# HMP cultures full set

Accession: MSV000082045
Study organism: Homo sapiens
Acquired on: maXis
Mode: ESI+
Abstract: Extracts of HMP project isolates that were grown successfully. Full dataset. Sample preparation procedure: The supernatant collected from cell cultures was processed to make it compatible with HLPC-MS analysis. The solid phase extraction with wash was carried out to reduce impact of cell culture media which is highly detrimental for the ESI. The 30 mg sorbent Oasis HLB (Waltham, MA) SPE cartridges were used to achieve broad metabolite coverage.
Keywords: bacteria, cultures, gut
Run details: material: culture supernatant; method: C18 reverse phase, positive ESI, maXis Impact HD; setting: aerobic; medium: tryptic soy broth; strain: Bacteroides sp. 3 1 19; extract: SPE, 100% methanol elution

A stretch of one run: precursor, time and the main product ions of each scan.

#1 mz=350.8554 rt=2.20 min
large (over 10%): 84.036	84.072	86.088	101.064	110.064	111.067	116.064	129.097	136.082	155.088	213.122	221.105	235.118	244.129	249.095	259.135	266.124	301.151	315.154
small (up to 10%): 120.078	185.091	345.164

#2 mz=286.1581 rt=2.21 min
large (over 10%): 84.036	86.089	87.047	88.030	102.048	116.069	129.060	129.098	133.056	157.095	170.114	189.118	197.126	213.085	214.090	215.137	216.139	225.121	230.112	243.133
small (up to 10%): 120.075	244.132

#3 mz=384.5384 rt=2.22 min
large (over 10%): 84.036	86.089	101.065	102.049	110.065	155.088	167.078	183.146	195.074	196.058	217.116	235.118	244.164	259.133	266.125	296.159	314.171	315.153	341.682	342.181	363.177	363.680

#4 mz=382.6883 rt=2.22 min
large (over 10%): 84.037	84.073	86.089	101.063	102.047	110.065	129.097	155.089	167.078	196.058	217.118	235.116	237.127	244.164	249.097	259.072	259.135	266.124	315.154	341.683	363.179	363.680

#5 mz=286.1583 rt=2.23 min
large (over 10%): 84.037	86.089	87.049	88.031	102.049	110.064	116.064	120.077	129.095	133.057	170.115	189.121	197.127	198.128	213.087	213.154	214.089	215.136	216.142	243.133	244.132	245.134

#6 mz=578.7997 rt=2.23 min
large (over 10%): 110.065	139.082	209.090	217.117	218.120	226.117	314.171	575.288	576.297	578.799
small (up to 10%): 86.089	120.075	129.097	155.090	167.077	245.127	266.123	331.161	337.148	354.180	428.216	576.804

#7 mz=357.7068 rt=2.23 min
large (over 10%): 84.037	84.072	86.089	102.049	116.065	120.075	129.097	132.097	201.121	213.121	215.138	217.133	229.118	242.186	243.133	244.166	245.127	259.092
small (up to 10%): 130.100	181.057	227.065	231.096

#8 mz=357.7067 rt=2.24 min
large (over 10%): 84.036	84.073	86.089	102.049	116.065	120.075	129.097	132.097	157.129	201.121	213.121	215.138	217.132	227.064	229.117	242.186	243.133	244.165	245.128	247.128	259.091
small (up to 10%): 175.106

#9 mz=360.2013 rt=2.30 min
large (over 10%): 84.036	86.089	102.049	116.065	120.075	129.096	201.121	213.121	215.137	217.132	229.117	243.133	244.137	245.127	247.125	360.198
small (up to 10%): 84.072	118.079	183.110	185.163	214.126	261.145

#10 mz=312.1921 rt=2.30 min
large (over 10%): 83.052	122.091	139.118	167.115	195.111	196.112	284.195
small (up to 10%): 84.073	86.089	110.089	112.082	116.064	120.075	129.096	140.123	168.118	183.121	200.146	201.122	213.083	227.109	272.129

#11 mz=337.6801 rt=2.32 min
large (over 10%): 130.044	136.071	143.114	147.072	171.109	227.100	233.126	244.128	245.130	261.123
small (up to 10%): 84.036	144.115	268.165

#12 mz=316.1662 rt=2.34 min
large (over 10%): 84.037	84.072	86.089	102.049	104.046	112.081	120.075	129.096	130.045	147.071	173.125	183.120	183.145	188.092	199.069	200.148	213.087	229.152	240.133	257.140	272.136	273.136

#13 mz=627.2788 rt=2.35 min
large (over 10%): 86.088	129.097	130.045	147.072	173.125	183.146	199.069	201.121	216.096	217.117	227.066	240.133	244.091	244.128	314.075	314.210	329.182	411.262	427.161	529.302	530.303	627.281

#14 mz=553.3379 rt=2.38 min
large (over 10%): 147.072	183.147	211.142	244.128	245.126	553.338
small (up to 10%): 86.089	130.045	169.130	227.101	310.213	343.199

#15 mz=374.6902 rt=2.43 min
large (over 10%): 84.036	84.073	86.089	102.048	104.046	120.074	147.108	167.078	185.090	215.083	217.131	233.094	244.165	245.148
small (up to 10%): 94.058	129.098	130.081	168.081	226.155	243.079	245.133	245.164

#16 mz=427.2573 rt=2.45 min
large (over 10%): 86.088	127.081	128.102	139.119	141.098	148.056	155.077	167.115	169.095	186.121	195.110	197.125	213.121	214.119	215.137	229.153	247.126	272.161	284.124	369.214	397.210	427.256

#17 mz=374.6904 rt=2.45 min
large (over 10%): 84.037	84.072	86.089	102.048	120.075	132.096	167.079	185.090	197.127	215.136	217.135	226.152	233.093	242.149	243.133	244.135	244.165	261.146
small (up to 10%): 104.046	225.124	245.124	245.169

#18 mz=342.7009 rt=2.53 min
large (over 10%): 86.089	118.080	183.146	185.161	197.127	211.143	213.084	213.158	215.138	229.153	230.113	230.157	243.132
small (up to 10%): 84.037	87.093	116.063	129.061	133.053	198.130	214.145	231.135	244.135

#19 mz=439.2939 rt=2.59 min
large (over 10%): 86.089	116.064	183.146	211.142	229.154	324.229	326.208	439.294
small (up to 10%): 98.053	126.049	184.150	212.145	213.122	230.158	325.230	327.212

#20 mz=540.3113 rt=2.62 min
large (over 10%): 86.089	183.147	200.137	211.142	215.137	228.132	326.207	417.739
small (up to 10%): 98.054	116.068	126.049	141.097	155.114	183.111	195.109	201.125	213.122	216.140	229.151	308.196	316.189	537.309

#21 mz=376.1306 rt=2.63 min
large (over 10%): 120.045	217.076	229.097	245.068	376.134
small (up to 10%): 86.066	116.034	132.063	183.101	230.101	263.076

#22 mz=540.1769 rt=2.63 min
large (over 10%): 86.067	155.076	183.099	200.087	201.075	211.089	215.084	216.087	228.073	229.096	308.119	326.127
small (up to 10%): 116.038	141.062	183.065	213.066	294.108	312.114	316.105	327.123	391.145	409.146

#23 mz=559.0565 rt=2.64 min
large (over 10%): 263.007	360.014	361.017
small (up to 10%): 171.060

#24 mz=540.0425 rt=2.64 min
large (over 10%): 86.046	183.055	200.037	201.020	215.030	216.033	228.019	229.041	326.042
small (up to 10%): 116.008	125.986	155.038	183.021	195.016	211.037	213.016	294.032	308.042	312.036	312.067	409.039	426.058

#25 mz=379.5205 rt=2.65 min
large (over 10%): 83.994	101.998	118.022	120.015	121.018	141.028	143.043	169.007	169.048	171.025	199.005	217.023	226.988	229.002	245.006	246.010	268.031	316.006	326.010	344.012	373.987
small (up to 10%): 194.024

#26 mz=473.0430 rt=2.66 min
large (over 10%): 217.025	229.040	245.006
small (up to 10%): 120.016	230.043	376.038	473.045

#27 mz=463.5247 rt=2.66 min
large (over 10%): 86.046	120.017	169.046	195.013	197.028	217.025	244.990	245.992
small (up to 10%): 83.995	98.005	101.014	116.006	125.987	226.989	263.007	342.014	354.982	358.038	441.030	455.040	461.010

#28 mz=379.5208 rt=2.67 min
large (over 10%): 83.995	101.998	118.021	120.016	141.028	143.041	171.024	199.008	217.024	226.988	229.003	245.006	268.031	316.006	326.010	344.013	345.013
small (up to 10%): 116.007	169.010	183.020	218.025	246.008

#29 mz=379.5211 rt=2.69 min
large (over 10%): 83.996	86.046	101.998	116.006	118.022	120.012	143.042	171.025	187.973	193.035	217.025	226.987	229.006	245.006	246.993	253.026	268.027	326.013	344.015	345.018	377.448	378.015

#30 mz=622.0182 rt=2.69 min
large (over 10%): 86.046	116.008	120.015	136.003	217.024	229.041	245.006	263.008	326.046	360.014	361.015
small (up to 10%): 127.019	213.015	215.028	230.038	235.029	244.008	246.009	383.034	479.033	507.013	622.015

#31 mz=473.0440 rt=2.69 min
large (over 10%): 86.046	103.995	120.015	183.054	217.023	229.008	229.039	230.040	245.003	247.019	358.036	473.042
small (up to 10%): 83.996	116.005	132.032	201.018	211.034	213.016	219.034	263.010	326.038	342.015

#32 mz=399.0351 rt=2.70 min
large (over 10%): 83.995	86.047	101.013	116.007	120.016	125.988	169.045	197.027	226.990	229.999	342.010
small (up to 10%): 98.004	117.007	121.019	195.012	212.982	213.012	217.025	226.006	245.003	353.995	358.042

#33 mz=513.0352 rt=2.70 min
large (over 10%): 86.046	120.015	171.061	199.043	217.024	244.991	245.993	342.013	455.042
small (up to 10%): 83.994	101.014	125.986	167.032	195.014	208.986	226.989	456.045	472.058

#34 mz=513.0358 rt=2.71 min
large (over 10%): 120.015	171.061	199.044	217.024	244.991	245.994	455.043
small (up to 10%): 83.994	86.046	101.014	125.988	167.031	195.014	226.989	342.014	472.060

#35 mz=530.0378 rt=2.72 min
large (over 10%): 120.014	127.019	155.001	229.040	230.043	302.000	530.037
small (up to 10%): 86.046	101.016	116.007	213.014	215.031	376.036	399.006

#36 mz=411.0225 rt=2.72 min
large (over 10%): 83.994	86.046	118.021	120.015	127.017	128.999	155.000	166.995	169.046	194.976	197.029	212.978	215.031	240.960	263.008	272.025	310.058	337.965	367.052	368.052	385.062	409.008

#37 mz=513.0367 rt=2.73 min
large (over 10%): 86.046	120.016	171.061	199.043	244.992	245.995	455.043
small (up to 10%): 83.995	195.014	217.025	226.989	229.041	231.054	292.023	342.013	367.052	395.034	472.059

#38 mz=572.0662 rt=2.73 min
large (over 10%): 120.016	125.987	169.047	197.029	217.025	245.006	263.007	279.032	376.040	473.044	474.046	572.064
small (up to 10%): 86.046	98.005	195.014	198.032	229.039	280.036	294.032	360.015	377.040	441.037

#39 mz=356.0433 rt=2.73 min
large (over 10%): 83.996	86.046	132.032	194.020	197.027	225.013	243.049
small (up to 10%): 87.047	118.023	133.034	154.081	198.033	211.075	213.999	239.054	281.009	290.988	308.991	336.975	337.974	353.995	354.036

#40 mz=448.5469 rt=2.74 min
large (over 10%): 83.995	86.047	101.014	116.007	120.016	171.062	199.043	217.025	226.989	245.006	342.012
small (up to 10%): 98.005	117.010	125.988	167.032	172.064	195.015	226.005	343.016	427.061

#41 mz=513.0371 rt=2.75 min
large (over 10%): 83.996	86.046	116.006	120.015	171.062	195.015	199.048	213.015	217.026	226.988	229.039	231.056	244.991	367.057	395.034	455.044
small (up to 10%): 125.989	129.998	199.080	254.024	342.016	368.057

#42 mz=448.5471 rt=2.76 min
large (over 10%): 83.995	86.046	101.015	116.008	120.015	171.062	199.044	217.026	226.990	342.013
small (up to 10%): 98.005	117.010	125.988	172.064	195.016	200.046	226.005	227.992	245.006	427.060

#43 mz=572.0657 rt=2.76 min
large (over 10%): 120.016	169.048	197.028	217.024	245.007	279.032	376.040	473.045	474.049	572.066
small (up to 10%): 86.046	98.004	116.008	125.987	195.012	198.033	229.040	263.009	294.037	360.011	377.039	441.036

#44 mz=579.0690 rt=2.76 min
large (over 10%): 86.046	226.042	229.042	254.021	326.047	327.050
small (up to 10%): 101.998	140.991	151.991	195.963	209.984	213.018	215.030	230.046	278.961	326.942	330.930

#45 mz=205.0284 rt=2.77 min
large (over 10%): 178.030	205.028
small (up to 10%): 109.048	123.047	126.985	140.962	146.990	156.052	159.011	161.021	169.972	187.974	196.031

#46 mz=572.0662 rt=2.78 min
large (over 10%): 86.046	116.008	120.016	125.989	169.047	197.030	198.033	215.034	217.024	229.043	245.004	263.007	279.031	376.039	473.046	474.045	572.066
small (up to 10%): 186.031	213.013	243.012	247.017	377.043

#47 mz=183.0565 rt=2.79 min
large (over 10%): 156.058	157.062	183.058
small (up to 10%): 85.017

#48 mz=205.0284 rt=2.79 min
large (over 10%): 178.031	187.979	187.996	205.027
small (up to 10%): 118.996	132.012	132.032	159.997	160.971	162.007	170.980	174.160	176.084	187.953	196.035

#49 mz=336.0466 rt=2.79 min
large (over 10%): 86.046	120.017	121.019	132.032	171.062	183.038	195.016	199.044	217.025	279.033
small (up to 10%): 87.047	98.005	125.991	167.034	169.047	197.030	245.005	294.044	296.053	314.029

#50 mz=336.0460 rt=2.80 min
large (over 10%): 86.047	120.016	132.032	171.064	183.039	195.014	199.043	245.006	296.051
small (up to 10%): 98.005	121.020	125.987	167.033	169.052	197.029	217.025	279.036	314.029

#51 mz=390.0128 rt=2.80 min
large (over 10%): 83.994	86.047	120.016	132.032	166.001	197.029	230.997
small (up to 10%): 129.996	132.010	133.032	157.012	167.005	183.001	185.994	186.996	232.000	279.037	388.005

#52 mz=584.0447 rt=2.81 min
large (over 10%): 83.998	86.046	101.999	120.017	197.031	211.035	215.032	229.040	230.000	231.053	326.057	353.995	354.996	360.014	421.044	439.037	467.028
small (up to 10%): 216.038	245.060	338.016	342.036	440.043

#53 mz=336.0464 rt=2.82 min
large (over 10%): 86.047	120.016	125.989	132.031	171.061	183.038	195.013	199.043	296.053
small (up to 10%): 98.005	121.020	197.027	217.029	279.034	294.039	314.026

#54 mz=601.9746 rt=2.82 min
large (over 10%): 86.047	116.005	120.016	166.997	201.019	213.019	217.026	229.041	245.004	265.023	312.001	339.971	360.016	458.981	486.954	486.982
small (up to 10%): 215.034	218.029	254.031	258.975	314.031	361.021

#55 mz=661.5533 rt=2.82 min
large (over 10%): 86.045	116.007	120.014	169.043	171.027	197.028	199.007	213.013	229.037	229.997	244.007	244.993	246.995	263.010	298.027	326.051	397.055	455.060	496.074	497.076	584.050	659.016

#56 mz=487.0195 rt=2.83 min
large (over 10%): 86.047	116.008	120.017	229.043
small (up to 10%): 87.049	117.011	230.999	258.979	372.010

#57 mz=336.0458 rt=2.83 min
large (over 10%): 86.047	117.994	120.018	125.971	125.988	132.028	158.965	167.033	171.065	183.042	195.014	197.027	199.040	218.027	234.065	245.009	251.940	270.961	279.038	288.994	296.057	314.029

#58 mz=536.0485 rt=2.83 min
large (over 10%): 86.046	120.016	213.018	229.041	326.049	327.050	489.027
small (up to 10%): 125.988	145.953	145.985	182.010	195.012	201.023	215.032	237.040	251.016	278.997	328.050	490.035	533.005

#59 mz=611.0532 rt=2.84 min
large (over 10%): 86.046	116.012	120.017	132.032	139.048	169.050	183.054	195.016	197.032	213.020	215.029	225.016	229.042	242.994	244.014	244.993	268.033	283.993	328.060	351.026	464.068	492.039

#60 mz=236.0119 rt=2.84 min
large (over 10%): 120.017	166.002	167.006
small (up to 10%): 102.999	121.017	148.986
